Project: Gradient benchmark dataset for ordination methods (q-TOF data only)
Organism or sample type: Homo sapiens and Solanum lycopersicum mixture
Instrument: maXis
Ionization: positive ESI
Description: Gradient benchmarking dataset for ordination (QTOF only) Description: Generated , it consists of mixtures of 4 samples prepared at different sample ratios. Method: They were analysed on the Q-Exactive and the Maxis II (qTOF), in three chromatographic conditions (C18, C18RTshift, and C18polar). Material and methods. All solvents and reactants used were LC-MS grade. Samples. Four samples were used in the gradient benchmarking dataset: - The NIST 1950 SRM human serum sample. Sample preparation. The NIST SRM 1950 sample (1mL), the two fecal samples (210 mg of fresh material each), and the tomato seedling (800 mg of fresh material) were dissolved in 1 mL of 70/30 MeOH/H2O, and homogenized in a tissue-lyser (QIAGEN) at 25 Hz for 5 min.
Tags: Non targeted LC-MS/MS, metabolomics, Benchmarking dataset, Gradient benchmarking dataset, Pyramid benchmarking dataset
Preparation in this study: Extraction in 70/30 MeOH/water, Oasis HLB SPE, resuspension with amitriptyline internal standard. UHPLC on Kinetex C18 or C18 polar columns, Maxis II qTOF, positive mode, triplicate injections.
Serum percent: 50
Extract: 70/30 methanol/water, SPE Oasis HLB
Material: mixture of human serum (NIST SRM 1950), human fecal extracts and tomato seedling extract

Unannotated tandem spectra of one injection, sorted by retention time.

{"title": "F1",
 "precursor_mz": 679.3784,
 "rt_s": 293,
 "ions": [[95.082, 6], [107.085, 4], [109.100, 12], [121.102, 12], [123.115, 9], [133.100, 6], [135.118, 9], [145.047, 9], [147.119, 5], [149.132, 11], [151.145, 5], [155.142, 5], [161.130, 13], [163.057, 6], [163.147, 17], [165.167, 5], [175.149, 11], [179.180, 9], [189.166, 8], [217.197, 5], [245.226, 70], [246.228, 11], [263.236, 100], [264.239, 11], [337.273, 72], [338.278, 13], [355.279, 5], [622.029, 12]]}

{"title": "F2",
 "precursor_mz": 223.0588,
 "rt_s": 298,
 "ions": [[96.935, 31], [114.945, 25], [132.958, 25], [169.037, 51], [189.022, 17], [191.001, 100], [196.974, 23], [203.059, 17], [207.033, 57], [209.013, 91]]}

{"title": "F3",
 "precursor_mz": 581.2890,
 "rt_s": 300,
 "ions": [[95.085, 15], [105.068, 5], [107.085, 4], [109.100, 14], [119.084, 4], [121.099, 14], [123.115, 13], [133.101, 12], [135.116, 10], [137.131, 6], [147.116, 11], [149.133, 14], [151.146, 8], [155.140, 5], [161.131, 11], [163.145, 12], [165.162, 7], [175.148, 13], [179.180, 5], [189.162, 9], [191.002, 6], [203.177, 4], [245.226, 70], [246.230, 13], [263.237, 100], [264.240, 23], [337.273, 36], [338.274, 9]]}

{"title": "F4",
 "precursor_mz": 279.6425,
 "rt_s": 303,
 "ions": [[86.093, 9], [98.984, 9], [104.105, 22], [110.973, 5], [112.990, 5], [124.999, 39], [130.997, 9], [136.930, 13], [146.994, 11], [149.014, 6], [154.945, 7], [162.946, 9], [165.010, 7], [166.062, 5], [171.031, 5], [172.951, 11], [181.001, 6], [181.024, 6], [184.073, 100], [186.074, 4], [189.042, 5], [190.962, 34], [194.955, 5], [198.969, 17], [216.980, 38], [239.091, 5], [240.100, 18], [257.106, 9]]}

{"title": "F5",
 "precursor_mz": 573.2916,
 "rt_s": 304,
 "ions": [[95.082, 2], [98.983, 3], [109.027, 1], [109.103, 3], [155.009, 13], [156.016, 1], [173.018, 4], [184.071, 5], [239.236, 5], [240.234, 1], [257.250, 2], [258.251, 1], [261.033, 4], [313.273, 100], [314.277, 23], [315.280, 2], [317.063, 2], [335.082, 3], [390.180, 1], [393.240, 2], [401.291, 1], [464.322, 1], [490.010, 1], [497.182, 1]]}

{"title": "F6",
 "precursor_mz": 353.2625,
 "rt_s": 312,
 "ions": [[81.067, 15], [91.051, 16], [93.068, 69], [95.083, 39], [105.069, 29], [107.084, 61], [109.100, 43], [117.072, 13], [119.085, 34], [121.101, 49], [123.117, 49], [131.085, 31], [133.100, 28], [135.114, 42], [145.100, 23], [147.116, 33], [149.131, 53], [159.115, 22], [162.134, 11], [163.148, 16], [173.131, 44], [174.133, 10], [177.157, 9], [187.147, 22], [219.170, 11], [243.203, 16], [261.221, 100], [262.224, 14]]}

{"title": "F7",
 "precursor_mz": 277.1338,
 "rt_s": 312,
 "ions": [[91.043, 11], [97.028, 30], [98.973, 37], [105.069, 9], [107.081, 11], [109.025, 8], [112.988, 11], [128.061, 9], [131.000, 68], [134.997, 8], [145.020, 8], [146.995, 13], [147.031, 9], [149.011, 100], [161.004, 12], [167.022, 78], [170.994, 8], [177.007, 9], [184.073, 11], [188.925, 7], [190.958, 16], [191.021, 20], [195.014, 11], [201.048, 9], [203.021, 11], [227.020, 11], [228.981, 8], [245.110, 8]]}

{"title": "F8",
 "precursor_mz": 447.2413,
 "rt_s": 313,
 "ions": [[91.053, 8], [93.069, 13], [95.084, 23], [107.084, 15], [109.101, 13], [113.000, 41], [119.082, 9], [121.097, 16], [123.114, 7], [131.084, 9], [135.115, 11], [145.100, 8], [147.116, 9], [149.133, 7], [150.132, 6], [159.113, 7], [163.151, 6], [169.026, 25], [173.130, 10], [187.034, 6], [187.151, 10], [219.134, 6], [261.213, 12], [274.110, 7], [335.211, 7], [335.260, 100], [336.258, 26], [337.201, 5]]}

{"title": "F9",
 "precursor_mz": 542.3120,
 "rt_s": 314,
 "ions": [[86.095, 3], [104.105, 33], [105.110, 2], [124.997, 1], [146.981, 20], [147.983, 1], [164.992, 1], [184.073, 18], [216.977, 1], [240.101, 2], [337.207, 4], [337.274, 16], [338.277, 4], [359.256, 1], [439.227, 2], [473.198, 3], [474.199, 1], [483.247, 100], [484.251, 23], [485.252, 4], [502.327, 3], [503.334, 1]]}

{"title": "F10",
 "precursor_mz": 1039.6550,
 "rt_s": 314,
 "ions": [[104.105, 10], [184.072, 20], [185.075, 1], [502.329, 5], [503.333, 1], [520.340, 100], [521.343, 25], [522.346, 5], [534.354, 1], [1039.670, 11]]}

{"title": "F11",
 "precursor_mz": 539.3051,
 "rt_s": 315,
 "ions": [[86.094, 3], [104.106, 48], [105.108, 2], [146.981, 19], [184.073, 13], [190.962, 1], [198.968, 1], [216.979, 4], [240.099, 4], [254.996, 2], [258.040, 1], [319.195, 3], [337.203, 12], [337.272, 20], [338.206, 2], [338.276, 2], [359.256, 2], [439.220, 3], [443.251, 2], [455.188, 2], [473.198, 11], [474.199, 3], [483.248, 100], [484.250, 6], [502.264, 4], [502.327, 13], [503.334, 3], [537.300, 2]]}

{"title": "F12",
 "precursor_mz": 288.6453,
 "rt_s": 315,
 "ions": [[104.103, 27], [124.998, 52], [144.995, 12], [155.002, 12], [161.014, 10], [180.931, 10], [181.024, 10], [184.072, 86], [188.923, 34], [196.932, 16], [206.930, 18], [214.941, 100], [226.937, 17], [231.927, 19], [232.948, 10], [237.996, 29], [239.990, 12], [240.009, 13], [240.098, 22], [240.955, 12], [252.953, 11], [256.002, 99], [258.008, 14], [270.965, 19], [272.991, 29], [274.014, 38], [274.985, 18], [282.012, 11]]}

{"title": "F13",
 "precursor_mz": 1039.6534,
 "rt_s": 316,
 "ions": [[104.105, 11], [184.072, 25], [185.075, 1], [502.329, 6], [503.332, 1], [520.339, 100], [521.342, 26], [522.344, 4]]}

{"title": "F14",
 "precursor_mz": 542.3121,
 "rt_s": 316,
 "ions": [[86.095, 2], [104.105, 19], [124.998, 5], [146.980, 4], [184.072, 100], [185.076, 3], [258.110, 2], [337.273, 3], [483.248, 16], [484.251, 4], [526.329, 3]]}

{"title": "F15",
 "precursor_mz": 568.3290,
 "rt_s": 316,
 "ions": [[86.095, 3], [104.105, 23], [105.108, 1], [124.999, 5], [146.981, 4], [184.073, 100], [185.076, 8], [258.112, 2], [383.257, 1], [507.249, 20], [508.251, 6], [509.258, 1], [550.327, 2], [551.331, 1], [566.323, 1]]}

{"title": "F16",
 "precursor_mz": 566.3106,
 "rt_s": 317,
 "ions": [[86.095, 4], [104.105, 40], [105.108, 3], [119.088, 1], [124.998, 8], [133.100, 1], [146.981, 13], [163.017, 1], [176.994, 1], [184.073, 100], [185.075, 4], [216.983, 1], [258.110, 2], [343.194, 3], [361.271, 2], [383.257, 1], [463.225, 2], [507.247, 66], [508.250, 19], [509.250, 2], [526.322, 2], [550.325, 2]]}

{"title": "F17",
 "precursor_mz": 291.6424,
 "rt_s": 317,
 "ions": [[86.093, 12], [93.067, 5], [104.106, 52], [105.065, 5], [112.987, 17], [117.069, 6], [124.998, 15], [131.001, 26], [136.931, 15], [143.000, 5], [149.010, 10], [154.942, 16], [162.945, 31], [167.019, 7], [172.952, 19], [180.959, 11], [184.072, 100], [190.963, 40], [192.962, 5], [198.968, 32], [210.966, 18], [216.978, 61], [227.055, 7], [228.980, 21], [234.993, 6], [240.101, 7], [244.026, 6], [246.993, 11]]}

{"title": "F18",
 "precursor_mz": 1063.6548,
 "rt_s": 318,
 "ions": [[104.105, 41], [105.109, 3], [184.074, 49], [185.077, 4], [258.113, 6], [337.272, 2], [355.168, 2], [403.338, 2], [483.246, 11], [484.255, 3], [502.331, 9], [520.337, 88], [521.342, 30], [522.344, 12], [526.326, 4], [542.322, 14], [543.325, 4], [544.340, 100], [545.346, 25], [546.347, 7], [566.329, 3], [567.324, 4], [622.031, 5], [664.403, 2], [1063.669, 13]]}

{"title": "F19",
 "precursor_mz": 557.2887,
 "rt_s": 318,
 "ions": [[85.099, 1], [95.084, 11], [97.099, 1], [104.106, 2], [109.029, 2], [109.100, 7], [110.032, 1], [110.104, 2], [123.115, 3], [127.038, 2], [137.129, 3], [165.164, 2], [184.073, 5], [191.001, 5], [221.225, 7], [239.237, 58], [240.241, 12], [257.246, 14], [258.250, 3], [275.254, 2], [300.991, 1], [313.273, 100], [314.278, 21], [315.279, 2], [331.280, 1], [520.339, 1]]}

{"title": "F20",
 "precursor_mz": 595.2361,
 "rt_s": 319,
 "ions": [[161.012, 10], [162.988, 5], [182.994, 8], [201.007, 9], [203.024, 6], [219.018, 11], [242.964, 5], [242.986, 9], [246.949, 5], [258.982, 6], [264.969, 33], [282.980, 74], [284.982, 10], [295.195, 5], [300.988, 100], [301.997, 11], [302.994, 8], [313.204, 18], [314.208, 5], [331.217, 36], [332.222, 9], [357.015, 11], [369.229, 7], [375.030, 30], [387.244, 18], [467.197, 5], [535.223, 11], [577.243, 10]]}

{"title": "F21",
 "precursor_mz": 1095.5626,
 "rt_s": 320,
 "ions": [[109.029, 1], [109.098, 1], [111.042, 2], [127.039, 2], [151.003, 1], [191.001, 7], [209.010, 4], [221.223, 1], [239.236, 27], [240.241, 5], [257.246, 2], [265.037, 2], [313.274, 12], [314.276, 3], [355.285, 1], [537.302, 2], [539.288, 100], [540.292, 25], [541.290, 7], [542.288, 2]]}

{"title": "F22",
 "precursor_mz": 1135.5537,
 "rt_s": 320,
 "ions": [[230.992, 5], [249.005, 3], [313.277, 1], [314.278, 1], [331.288, 1], [332.294, 1], [341.053, 4], [353.266, 95], [354.269, 17], [355.271, 3], [561.271, 3], [562.266, 1], [579.181, 3], [579.280, 100], [580.282, 29], [581.283, 10], [597.278, 2]]}

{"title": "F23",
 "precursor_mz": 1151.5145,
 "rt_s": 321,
 "ions": [[353.265, 2], [375.028, 1], [535.240, 1], [537.305, 2], [577.235, 1], [578.235, 1], [595.246, 100], [596.250, 24], [597.247, 9], [598.248, 3], [599.245, 2], [601.258, 1], [611.224, 1], [613.199, 2], [613.253, 19], [614.257, 5], [615.263, 2], [636.281, 2], [637.272, 1], [821.265, 1], [925.539, 4], [926.538, 2], [927.551, 1]]}

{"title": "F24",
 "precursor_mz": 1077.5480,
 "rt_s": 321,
 "ions": [[104.103, 7], [109.098, 5], [127.036, 3], [164.016, 3], [184.072, 31], [191.009, 4], [192.006, 3], [209.017, 3], [239.236, 32], [240.239, 6], [257.250, 5], [313.273, 23], [502.327, 8], [503.329, 3], [520.337, 64], [521.341, 35], [523.355, 3], [539.288, 100], [540.291, 23], [541.290, 8], [542.298, 3], [595.251, 7], [597.246, 2], [1077.532, 3]]}

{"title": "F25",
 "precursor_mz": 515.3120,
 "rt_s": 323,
 "ions": [[91.054, 4], [93.069, 9], [95.084, 15], [107.084, 15], [109.100, 12], [117.069, 7], [119.084, 8], [121.100, 30], [123.115, 13], [131.083, 15], [133.100, 12], [135.116, 23], [145.099, 12], [147.118, 9], [149.132, 20], [150.133, 4], [159.117, 11], [161.131, 16], [163.147, 11], [173.131, 17], [175.148, 8], [187.147, 13], [201.161, 6], [243.210, 24], [261.221, 100], [262.224, 21], [335.259, 9], [353.267, 6]]}

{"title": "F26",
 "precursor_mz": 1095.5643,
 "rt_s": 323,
 "ions": [[109.101, 1], [111.041, 2], [123.117, 2], [127.038, 2], [132.995, 2], [191.002, 5], [209.010, 4], [221.228, 1], [239.236, 35], [240.238, 5], [257.251, 3], [313.273, 11], [314.274, 3], [537.303, 83], [538.250, 2], [538.306, 26], [539.169, 1], [539.289, 100], [540.294, 21], [541.290, 8], [542.294, 2], [542.332, 1], [579.271, 1]]}

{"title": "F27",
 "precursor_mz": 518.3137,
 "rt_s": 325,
 "ions": [[86.096, 3], [95.084, 2], [97.099, 2], [104.106, 15], [109.099, 1], [123.116, 1], [124.998, 4], [146.981, 45], [164.989, 1], [184.073, 100], [185.077, 3], [216.978, 2], [239.236, 3], [240.098, 2], [257.245, 3], [258.110, 2], [258.251, 1], [261.224, 1], [313.273, 51], [314.277, 7], [315.279, 1], [335.258, 2], [337.272, 2], [459.247, 24], [460.250, 5], [502.328, 4], [503.330, 1], [518.320, 5]]}

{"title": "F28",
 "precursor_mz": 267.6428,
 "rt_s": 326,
 "ions": [[86.096, 7], [104.105, 23], [118.915, 6], [125.000, 36], [131.003, 6], [136.930, 16], [154.941, 16], [166.066, 8], [172.938, 8], [172.954, 10], [180.955, 13], [181.029, 5], [184.073, 100], [190.961, 32], [192.967, 6], [198.965, 10], [216.979, 37], [228.977, 16], [233.117, 6], [240.100, 6], [242.064, 6]]}

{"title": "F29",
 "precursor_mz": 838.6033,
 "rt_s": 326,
 "ions": [[104.105, 17], [105.111, 10], [114.089, 22], [121.100, 8], [126.128, 8], [135.117, 7], [146.981, 12], [147.117, 10], [159.116, 8], [161.131, 40], [173.131, 12], [184.072, 50], [255.210, 100], [256.216, 20], [257.225, 13], [261.223, 23], [313.269, 7], [405.263, 8], [423.273, 12], [459.244, 15], [478.327, 8], [496.348, 13], [518.321, 30], [519.328, 17], [595.237, 9], [695.485, 14], [820.603, 24], [821.609, 15]]}

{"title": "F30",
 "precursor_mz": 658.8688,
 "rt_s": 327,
 "ions": [[105.067, 6], [126.124, 5], [127.037, 14], [133.102, 4], [147.115, 13], [161.132, 27], [162.136, 7], [173.126, 4], [184.070, 8], [221.229, 4], [240.102, 7], [241.102, 4], [255.120, 4], [255.203, 7], [261.223, 6], [313.272, 16], [331.217, 5], [416.348, 24], [417.353, 11], [479.137, 6], [587.313, 10], [601.267, 15], [602.008, 4], [641.187, 4], [649.877, 11], [650.372, 14], [650.866, 4], [658.877, 100]]}

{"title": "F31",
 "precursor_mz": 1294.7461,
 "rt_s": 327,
 "ions": [[97.031, 7], [104.106, 39], [123.116, 7], [127.039, 7], [145.049, 11], [147.114, 11], [173.131, 8], [184.069, 23], [243.199, 7], [255.210, 48], [256.216, 10], [261.224, 15], [273.221, 16], [278.220, 7], [325.119, 8], [380.327, 7], [398.340, 29], [405.265, 15], [406.261, 7], [416.352, 100], [417.355, 18], [423.273, 12], [460.245, 7], [496.342, 9], [518.321, 27], [838.615, 15], [839.625, 16], [840.628, 7]]}

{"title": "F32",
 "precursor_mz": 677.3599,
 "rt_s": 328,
 "ions": [[106.077, 8], [184.071, 11], [192.146, 8], [297.042, 8], [313.280, 9], [333.149, 12], [347.133, 8], [416.355, 21], [467.197, 11], [515.270, 10], [515.320, 100], [516.316, 24], [517.324, 10], [622.026, 14], [675.242, 10]]}

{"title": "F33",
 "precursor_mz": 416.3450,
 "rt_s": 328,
 "ions": [[126.127, 17], [147.115, 21], [159.114, 42], [161.131, 100], [162.141, 19], [163.121, 18], [184.069, 49], [227.180, 19], [255.208, 69], [273.222, 98], [274.222, 56], [331.218, 26], [398.338, 71], [399.335, 23]]}

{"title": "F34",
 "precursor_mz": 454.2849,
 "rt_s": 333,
 "ions": [[98.983, 5], [109.098, 4], [124.018, 2], [142.027, 2], [155.010, 6], [160.949, 2], [198.055, 2], [216.064, 2], [239.236, 4], [240.098, 2], [257.246, 3], [282.281, 24], [283.283, 8], [310.962, 2], [313.271, 100], [314.274, 19], [395.210, 2]]}

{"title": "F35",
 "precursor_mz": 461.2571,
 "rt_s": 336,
 "ions": [[91.054, 10], [93.068, 6], [95.085, 12], [98.982, 22], [107.084, 6], [109.099, 14], [110.102, 6], [119.087, 6], [121.098, 9], [123.081, 6], [127.013, 5], [131.082, 10], [133.100, 5], [135.116, 16], [149.133, 10], [155.008, 10], [157.018, 5], [183.041, 8], [187.150, 4], [201.053, 16], [201.170, 5], [243.211, 6], [261.219, 8], [291.219, 4], [335.259, 100], [336.261, 23], [337.264, 6], [412.105, 4]]}

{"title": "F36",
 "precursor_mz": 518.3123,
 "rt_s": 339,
 "ions": [[86.094, 3], [95.085, 1], [104.106, 35], [105.109, 2], [125.000, 1], [146.981, 20], [176.993, 1], [184.073, 6], [198.968, 1], [216.977, 3], [228.975, 1], [240.098, 1], [313.273, 27], [314.277, 6], [334.961, 1], [415.223, 2], [459.248, 100], [460.252, 23], [461.254, 3], [478.261, 1], [478.328, 4], [479.335, 2]]}

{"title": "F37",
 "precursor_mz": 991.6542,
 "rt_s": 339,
 "ions": [[104.106, 8], [184.072, 19], [478.328, 5], [479.332, 1], [496.339, 100], [497.343, 24], [498.345, 4], [510.355, 1], [599.439, 1]]}

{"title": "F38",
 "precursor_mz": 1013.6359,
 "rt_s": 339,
 "ions": [[104.106, 32], [105.110, 2], [184.072, 2], [459.249, 35], [460.251, 8], [461.252, 1], [478.327, 1], [496.341, 4], [497.345, 1], [510.354, 4], [511.361, 1], [515.316, 2], [515.814, 2], [518.321, 100], [519.325, 26], [520.327, 5], [762.982, 1], [763.479, 2], [926.519, 1], [1010.642, 1], [1011.152, 3], [1011.654, 1]]}

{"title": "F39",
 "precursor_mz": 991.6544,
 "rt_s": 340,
 "ions": [[104.106, 10], [184.073, 22], [185.076, 1], [478.329, 5], [479.332, 1], [496.339, 100], [497.342, 24], [498.345, 4], [510.355, 1], [599.439, 1]]}

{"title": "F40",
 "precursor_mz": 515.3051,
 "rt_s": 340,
 "ions": [[86.093, 3], [104.106, 47], [105.109, 2], [124.999, 2], [146.980, 20], [162.945, 2], [181.025, 2], [184.073, 9], [198.968, 3], [216.977, 10], [228.980, 2], [239.234, 2], [240.100, 4], [254.992, 2], [296.943, 2], [308.946, 2], [313.273, 33], [314.278, 4], [334.959, 3], [415.223, 3], [419.256, 2], [437.199, 3], [449.198, 5], [459.248, 100], [460.252, 4], [478.263, 3], [478.328, 16], [479.334, 4]]}

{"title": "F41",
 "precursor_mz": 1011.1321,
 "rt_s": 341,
 "ions": [[104.106, 34], [105.108, 2], [146.979, 1], [184.073, 2], [459.248, 36], [460.250, 7], [478.327, 2], [496.340, 3], [510.355, 4], [515.315, 2], [515.819, 1], [518.321, 100], [519.325, 19], [520.328, 1], [762.983, 2], [763.481, 1], [926.521, 1]]}

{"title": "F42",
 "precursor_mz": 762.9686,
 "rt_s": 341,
 "ions": [[86.096, 3], [104.105, 100], [105.108, 8], [146.981, 3], [184.072, 15], [198.090, 2], [240.102, 3], [313.273, 9], [314.271, 2], [334.969, 2], [459.247, 36], [460.247, 6], [478.273, 4], [478.329, 13], [479.333, 7], [485.775, 2], [486.282, 3], [496.339, 9], [497.338, 3], [510.357, 2], [515.312, 5], [515.817, 3], [518.320, 26], [519.324, 6], [534.280, 2], [555.177, 2], [614.261, 2], [640.264, 1]]}

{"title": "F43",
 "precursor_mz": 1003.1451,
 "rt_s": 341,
 "ions": [[86.090, 3], [104.105, 80], [105.107, 8], [157.104, 2], [163.076, 2], [184.071, 32], [198.088, 3], [240.107, 2], [313.283, 3], [348.051, 3], [459.249, 34], [460.246, 9], [478.330, 12], [479.324, 6], [496.340, 100], [497.347, 26], [498.342, 7], [508.362, 4], [510.353, 10], [511.340, 2], [518.322, 80], [519.330, 22], [520.324, 4], [546.360, 2], [568.325, 2], [757.401, 2], [991.664, 7], [992.666, 2]]}

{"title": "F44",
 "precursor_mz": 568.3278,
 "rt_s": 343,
 "ions": [[93.074, 3], [102.094, 3], [104.106, 39], [105.111, 4], [123.115, 3], [146.951, 4], [146.979, 33], [184.072, 56], [190.971, 5], [203.096, 3], [233.091, 3], [295.211, 3], [363.287, 13], [465.235, 4], [466.251, 3], [509.159, 3], [509.265, 100], [510.266, 37], [511.218, 3], [511.292, 4], [568.333, 5]]}

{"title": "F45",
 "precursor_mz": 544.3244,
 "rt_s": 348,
 "ions": [[86.098, 2], [104.084, 1], [104.105, 15], [111.118, 1], [121.102, 2], [125.003, 2], [133.098, 1], [146.981, 18], [147.978, 1], [152.007, 1], [161.129, 2], [184.073, 100], [185.075, 3], [205.191, 1], [239.055, 2], [258.108, 4], [297.117, 1], [321.235, 1], [339.286, 13], [340.291, 5], [341.165, 1], [363.293, 3], [485.262, 10], [486.265, 2], [494.009, 1], [528.341, 3], [529.352, 1]]}

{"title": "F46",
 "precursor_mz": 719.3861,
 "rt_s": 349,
 "ions": [[104.107, 9], [185.047, 8], [211.131, 10], [233.186, 9], [240.096, 7], [251.129, 8], [267.087, 8], [285.108, 9], [285.172, 12], [287.167, 7], [307.229, 13], [335.159, 9], [387.180, 9], [469.205, 54], [470.201, 24], [491.261, 100], [492.267, 25], [493.273, 10], [557.352, 8], [701.304, 6], [717.369, 11]]}

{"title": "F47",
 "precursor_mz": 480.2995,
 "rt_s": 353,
 "ions": [[104.106, 7], [124.018, 6], [124.035, 4], [135.116, 4], [155.008, 7], [157.105, 7], [165.161, 4], [179.068, 4], [184.076, 10], [216.062, 5], [308.295, 24], [309.298, 12], [335.194, 5], [339.288, 100], [340.290, 32]]}

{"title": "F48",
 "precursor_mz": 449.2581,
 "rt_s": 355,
 "ions": [[95.085, 8], [97.062, 5], [97.099, 4], [109.101, 15], [111.081, 6], [111.108, 3], [112.977, 8], [112.998, 44], [121.099, 4], [123.116, 6], [133.097, 10], [134.096, 4], [135.118, 3], [136.122, 3], [137.122, 7], [147.114, 5], [162.133, 3], [163.147, 7], [167.144, 3], [169.024, 11], [177.164, 4], [187.032, 3], [263.235, 10], [331.223, 4], [337.272, 100], [338.226, 4], [338.275, 28], [339.281, 7]]}

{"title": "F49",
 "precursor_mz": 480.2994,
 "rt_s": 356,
 "ions": [[81.068, 2], [93.069, 4], [97.066, 3], [97.099, 2], [98.986, 3], [109.099, 3], [121.104, 5], [123.117, 3], [124.015, 3], [129.078, 2], [135.114, 9], [149.132, 2], [155.001, 2], [173.017, 3], [179.067, 3], [184.078, 3], [198.054, 4], [248.252, 3], [265.252, 4], [308.293, 22], [309.295, 6], [310.300, 2], [339.289, 100], [340.291, 23], [341.293, 3]]}

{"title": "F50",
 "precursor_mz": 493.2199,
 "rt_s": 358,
 "ions": [[86.094, 4], [104.105, 11], [124.020, 3], [124.937, 3], [156.963, 10], [184.072, 100], [212.987, 6], [313.268, 3], [419.194, 4], [461.210, 4], [493.225, 14]]}

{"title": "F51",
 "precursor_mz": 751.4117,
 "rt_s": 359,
 "ions": [[104.107, 30], [109.098, 21], [184.071, 38], [223.132, 19], [307.162, 19], [491.262, 100], [501.230, 47], [523.004, 18], [749.409, 18], [749.444, 22]]}
